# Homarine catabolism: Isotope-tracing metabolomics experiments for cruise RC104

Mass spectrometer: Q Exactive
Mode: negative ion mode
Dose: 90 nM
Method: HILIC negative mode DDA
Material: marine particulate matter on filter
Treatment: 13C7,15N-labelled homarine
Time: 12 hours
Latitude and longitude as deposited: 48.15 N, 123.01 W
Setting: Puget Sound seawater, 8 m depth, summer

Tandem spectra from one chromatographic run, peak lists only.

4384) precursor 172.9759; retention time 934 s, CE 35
<pre>
132.9833|100
172.9761|84
74.9926|49
90.9702|17
154.9465|11
132.0558|9
154.9588|6
146.0350|5
65.0133|5
119.0240|5
91.0290|3
133.9842|3
</pre>

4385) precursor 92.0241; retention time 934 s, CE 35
<pre>
65.0133|100
92.0241|61
50.0024|6
75.9891|4
</pre>

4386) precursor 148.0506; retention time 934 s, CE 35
<pre>
74.9926|100
148.0506|25
146.0965|13
106.0397|11
92.0493|7
65.0132|6
121.0395|6
105.0445|3
</pre>

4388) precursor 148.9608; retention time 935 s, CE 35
<pre>
148.9609|100
74.9926|60
106.0398|2
75.9933|2
</pre>

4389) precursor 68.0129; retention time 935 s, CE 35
<pre>
68.0130|100
50.0024|34
65.9973|3
</pre>

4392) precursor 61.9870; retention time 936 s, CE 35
<pre>
61.9872|100
61.9952|30
60.9919|1
</pre>

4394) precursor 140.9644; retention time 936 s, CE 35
<pre>
74.9926|100
63.9613|7
</pre>

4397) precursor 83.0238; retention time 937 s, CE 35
<pre>
83.0238|100
65.0133|1
56.0003|1
</pre>

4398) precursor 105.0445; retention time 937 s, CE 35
<pre>
105.0446|100
64.0180|26
65.0133|5
</pre>

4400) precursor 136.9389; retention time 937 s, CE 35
<pre>
136.9390|100
78.9578|1
79.9561|1
93.0332|1
</pre>

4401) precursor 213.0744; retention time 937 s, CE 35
<pre>
213.0779|100
64.9690|20
149.1155|12
63.9612|9
147.0998|7
142.0040|5
141.0005|4
93.0526|3
92.0493|3
136.0428|3
157.0152|2
137.0463|2
156.0114|1
65.9684|1
148.1122|1
146.0966|1
66.9649|1
</pre>

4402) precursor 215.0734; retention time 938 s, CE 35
<pre>
215.0736|100
66.9649|22
148.9609|17
149.1155|14
65.9570|9
147.0998|8
143.9998|5
174.9403|4
144.0080|4
142.9965|3
93.0528|3
138.0386|3
74.9926|3
92.0494|3
159.0109|3
192.9508|2
132.9832|2
188.9535|2
</pre>

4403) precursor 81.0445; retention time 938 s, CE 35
<pre>
81.0446|100
65.0133|20
64.0181|4
78.9580|1
52.0301|1
69.0912|1
</pre>

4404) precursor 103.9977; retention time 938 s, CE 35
<pre>
60.0080|100
66.0212|16
86.0484|15
</pre>

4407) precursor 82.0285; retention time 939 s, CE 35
<pre>
82.0286|100
65.9972|10
66.0086|6
64.0181|5
63.0809|2
</pre>

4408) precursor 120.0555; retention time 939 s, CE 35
<pre>
120.0556|100
79.0289|3
94.9917|3
65.0132|3
105.0320|3
61.9871|2
68.8908|2
71.8810|2
101.9648|1
</pre>

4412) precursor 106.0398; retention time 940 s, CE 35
<pre>
106.0399|100
65.0133|15
64.0181|11
59.9954|1
77.9528|1
73.1030|1
70.0710|1
61.9754|1
</pre>

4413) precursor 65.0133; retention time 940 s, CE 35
<pre>
65.0133|100
64.0055|2
64.9691|1
</pre>

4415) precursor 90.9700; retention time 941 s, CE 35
<pre>
90.9701|100
74.9895|9
50.0024|4
59.9661|1
</pre>

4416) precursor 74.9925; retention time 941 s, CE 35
<pre>
74.9925|100
</pre>

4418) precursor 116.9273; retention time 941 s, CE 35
<pre>
116.9274|100
99.9245|19
73.0282|5
90.0085|3
76.9902|1
59.0126|1
</pre>

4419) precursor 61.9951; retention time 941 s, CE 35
<pre>
61.9871|100
61.9951|31
60.9919|1
</pre>

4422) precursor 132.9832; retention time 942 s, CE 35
<pre>
132.9832|100
74.9926|8
93.0001|3
65.0133|1
91.0289|1
106.0399|1
92.0321|1
82.0399|1
</pre>

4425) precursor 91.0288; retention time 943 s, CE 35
<pre>
91.0289|100
74.9895|60
50.0024|19
59.9661|5
65.0133|4
64.0181|4
</pre>

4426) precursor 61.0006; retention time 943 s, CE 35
<pre>
60.9919|100
</pre>

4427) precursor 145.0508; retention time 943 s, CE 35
<pre>
118.0399|100
145.0511|49
100.9246|14
77.0131|12
64.0181|7
76.0918|6
74.9927|5
130.0272|5
114.9380|5
120.8356|5
83.9279|4
</pre>

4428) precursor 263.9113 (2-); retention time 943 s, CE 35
<pre>
224.9421|100
250.9230|82
237.9318|69
259.9265|54
215.9366|50
250.9088|44
238.4322|34
259.4274|34
263.9109|30
225.4419|27
237.9200|25
228.9270|25
246.9366|25
272.4175|24
202.9470|20
251.4228|20
74.9925|19
224.9306|17
</pre>

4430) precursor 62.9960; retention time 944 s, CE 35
<pre>
62.9961|100
</pre>

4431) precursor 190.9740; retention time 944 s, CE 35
<pre>
190.9741|100
164.9385|6
90.9701|2
150.9584|2
132.9833|1
74.9925|1
172.9634|1
108.0554|1
</pre>

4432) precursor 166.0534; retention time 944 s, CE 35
<pre>
166.0537|100
79.9562|47
124.0508|5
97.0396|4
80.9641|3
74.9926|3
122.0321|2
82.0397|1
81.0446|1
</pre>

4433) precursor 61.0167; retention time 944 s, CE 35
<pre>
60.9919|100
</pre>

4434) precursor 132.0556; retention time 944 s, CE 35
<pre>
91.0289|100
132.0556|83
67.0289|65
105.0446|29
74.9925|21
81.0446|19
65.0133|17
50.0024|6
93.0001|6
58.0287|5
77.0134|5
64.0180|4
106.0399|4
79.9817|3
98.9106|3
</pre>

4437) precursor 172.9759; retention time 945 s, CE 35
<pre>
132.9832|100
172.9760|89
74.9925|48
90.9701|16
154.9465|11
154.9586|8
132.0557|7
146.0350|5
91.0288|4
133.9840|4
</pre>

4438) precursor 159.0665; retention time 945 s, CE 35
<pre>
78.9177|100
74.9926|85
106.0399|77
159.0667|72
132.0558|42
65.0133|38
118.9409|32
118.0399|27
76.9902|20
93.0528|15
135.9817|14
119.0479|13
140.9650|12
132.9835|11
91.0291|9
136.9518|8
115.0754|8
90.0087|7
</pre>

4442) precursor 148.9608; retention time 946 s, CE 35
<pre>
148.9609|100
74.9926|54
106.0397|2
</pre>

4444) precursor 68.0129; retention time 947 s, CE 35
<pre>
68.0130|100
50.0024|37
65.9974|3
</pre>

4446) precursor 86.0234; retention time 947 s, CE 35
<pre>
86.0235|100
69.9829|14
51.9111|13
57.0098|11
</pre>

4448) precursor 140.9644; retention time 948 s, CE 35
<pre>
74.9926|100
63.9612|6
</pre>

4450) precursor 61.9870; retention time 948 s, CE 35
<pre>
61.9872|100
61.9952|33
60.9919|1
</pre>

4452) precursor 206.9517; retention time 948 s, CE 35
<pre>
206.9518|100
132.9833|6
74.9926|1
</pre>

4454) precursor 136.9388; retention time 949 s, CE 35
<pre>
136.9390|100
78.9577|1
93.0333|1
65.9972|1
72.9448|1
</pre>

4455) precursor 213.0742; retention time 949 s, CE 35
<pre>
213.0780|100
64.9690|20
149.1155|12
63.9612|10
147.0998|7
142.0042|5
93.0527|3
141.0005|3
92.0493|3
136.0428|3
157.0152|2
137.0462|2
156.0116|2
148.1123|2
65.9684|1
66.9648|1
146.0964|1
</pre>

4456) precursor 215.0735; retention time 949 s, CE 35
<pre>
215.0736|100
66.9648|21
148.9609|18
149.1155|12
65.9570|11
147.0999|8
144.0081|5
143.9998|4
174.9405|4
142.9963|3
93.0527|3
92.0492|3
192.9514|3
132.9832|3
74.9926|2
159.0107|2
138.0387|2
188.9535|2
</pre>

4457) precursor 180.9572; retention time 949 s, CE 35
<pre>
74.9926|100
140.9645|50
158.9751|15
180.9575|5
82.0398|3
</pre>

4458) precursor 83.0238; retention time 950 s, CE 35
<pre>
83.0238|100
65.0133|2
68.0003|1
56.0003|1
</pre>

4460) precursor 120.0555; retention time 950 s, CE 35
<pre>
120.0555|100
61.9871|3
79.0288|3
65.0133|3
94.9917|3
73.0704|2
92.0243|2
69.9940|2
105.0323|1
</pre>

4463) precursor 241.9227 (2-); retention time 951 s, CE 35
<pre>
228.9331|100
74.9926|78
241.9227|74
215.9441|65
229.4337|38
223.3043|23
216.4441|23
228.9442|21
223.3162|15
215.9533|14
175.9743|14
202.9540|13
250.9397|13
133.1409|13
70.8629|13
215.0930|12
72.4053|12
72.5245|12
</pre>

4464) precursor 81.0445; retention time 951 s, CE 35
<pre>
81.0446|100
65.0133|16
64.0180|5
75.9908|1
</pre>

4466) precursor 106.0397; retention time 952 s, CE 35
<pre>
106.0399|100
65.0133|15
64.0180|11
64.0611|1
64.0591|1
63.9906|1
</pre>

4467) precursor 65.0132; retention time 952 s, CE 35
<pre>
65.0133|100
64.0055|2
64.9690|1
</pre>

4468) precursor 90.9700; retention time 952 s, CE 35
<pre>
90.9701|100
74.9895|9
50.0024|4
59.9661|1
58.9722|1
</pre>

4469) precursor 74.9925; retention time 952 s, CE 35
<pre>
74.9926|100
</pre>

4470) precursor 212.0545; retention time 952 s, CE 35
<pre>
64.9691|100
148.1123|58
63.9612|46
141.0006|37
146.0966|36
92.0494|29
136.0428|22
156.0117|18
93.0334|5
134.0272|3
</pre>

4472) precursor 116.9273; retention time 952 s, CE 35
<pre>
116.9274|100
99.9246|20
73.0282|5
90.0086|3
59.0126|1
76.9901|1
</pre>

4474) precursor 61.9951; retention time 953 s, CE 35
<pre>
61.9871|100
61.9952|30
60.9919|1
</pre>

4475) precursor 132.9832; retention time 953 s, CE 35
<pre>
132.9833|100
74.9926|8
93.0001|3
106.0397|2
65.0133|2
91.0289|2
105.0447|1
92.0322|1
</pre>

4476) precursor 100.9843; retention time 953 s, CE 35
<pre>
74.9926|100
58.0287|42
56.9946|34
60.9918|19
95.0603|11
63.9081|10
61.0754|10
84.8988|10
</pre>

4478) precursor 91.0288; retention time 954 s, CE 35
<pre>
91.0289|100
74.9896|61
50.0024|21
59.9660|9
64.0180|7
75.9608|4
66.9671|4
</pre>

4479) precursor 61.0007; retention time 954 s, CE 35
<pre>
60.9919|100
</pre>

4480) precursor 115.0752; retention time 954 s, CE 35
<pre>
115.0753|100
74.9926|40
73.0395|16
71.0490|15
71.0127|11
97.9301|9
76.0122|6
64.0740|5
89.0133|4
</pre>

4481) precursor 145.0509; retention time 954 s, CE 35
<pre>
118.0399|100
145.0509|40
77.0133|15
100.9246|8
64.0181|5
101.0598|5
65.0135|4
</pre>

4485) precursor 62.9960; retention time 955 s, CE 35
<pre>
62.9961|100
60.9919|1
</pre>

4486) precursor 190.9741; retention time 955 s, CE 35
<pre>
190.9742|100
164.9386|5
90.9701|2
132.9833|2
150.9587|2
74.9926|1
134.9811|1
172.9632|1
164.0457|1
</pre>

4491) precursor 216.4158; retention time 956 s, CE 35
<pre>
144.0078|100
136.9390|79
74.9925|47
150.9582|38
149.9616|28
148.1119|28
68.9691|25
66.9649|24
203.9359|24
82.0398|23
189.0772|22
150.1187|22
148.1035|20
176.9378|20
68.9641|19
194.9388|18
145.0116|18
134.9807|18
</pre>

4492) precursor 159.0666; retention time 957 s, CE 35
<pre>
78.9177|100
74.9926|98
106.0399|91
159.0667|82
132.0557|63
65.0133|50
118.0400|22
119.0479|22
76.9902|20
118.9409|19
132.9833|18
91.0289|16
93.0527|14
135.9817|13
90.0085|9
89.0132|8
90.9701|8
66.0086|7
</pre>

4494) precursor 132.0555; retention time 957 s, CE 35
<pre>
91.0289|100
132.0557|96
67.0289|73
105.0446|32
74.9925|28
81.0445|24
65.0133|16
64.0180|7
106.0399|5
77.0132|5
93.0000|4
90.0336|4
58.0285|4
66.0335|4
90.0166|4
54.9957|3
</pre>

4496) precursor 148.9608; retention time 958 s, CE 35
<pre>
148.9610|100
74.9926|56
106.0398|2
</pre>

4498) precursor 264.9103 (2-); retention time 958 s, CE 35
<pre>
290.9222|100
238.9314|70
308.9334|56
225.9413|48
216.9359|40
251.9205|39
225.4430|31
238.9479|28
78.9577|22
239.4309|20
316.9023|20
260.9258|19
238.4326|19
74.9925|18
252.4202|18
229.9264|18
251.4225|17
172.9758|17
</pre>

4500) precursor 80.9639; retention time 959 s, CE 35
<pre>
80.9640|100
65.0133|16
64.0180|4
78.9576|1
57.0877|1
73.8817|1
</pre>

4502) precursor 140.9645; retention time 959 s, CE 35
<pre>
74.9926|100
63.9613|7
</pre>

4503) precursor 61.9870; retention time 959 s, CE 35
<pre>
61.9872|100
61.9952|33
60.9919|1
</pre>

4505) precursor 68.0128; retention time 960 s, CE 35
<pre>
68.0129|100
50.0024|39
65.9973|4
</pre>

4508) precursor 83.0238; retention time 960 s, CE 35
<pre>
83.0238|100
65.0132|1
73.0940|1
73.0918|1
73.0201|1
</pre>

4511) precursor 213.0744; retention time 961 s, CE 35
<pre>
213.0780|100
64.9690|20
149.1155|12
63.9612|10
147.0999|8
142.0041|4
93.0527|4
141.0006|3
92.0493|3
136.0428|3
157.0153|2
156.0114|2
137.0463|1
65.9684|1
148.1121|1
146.0968|1
</pre>
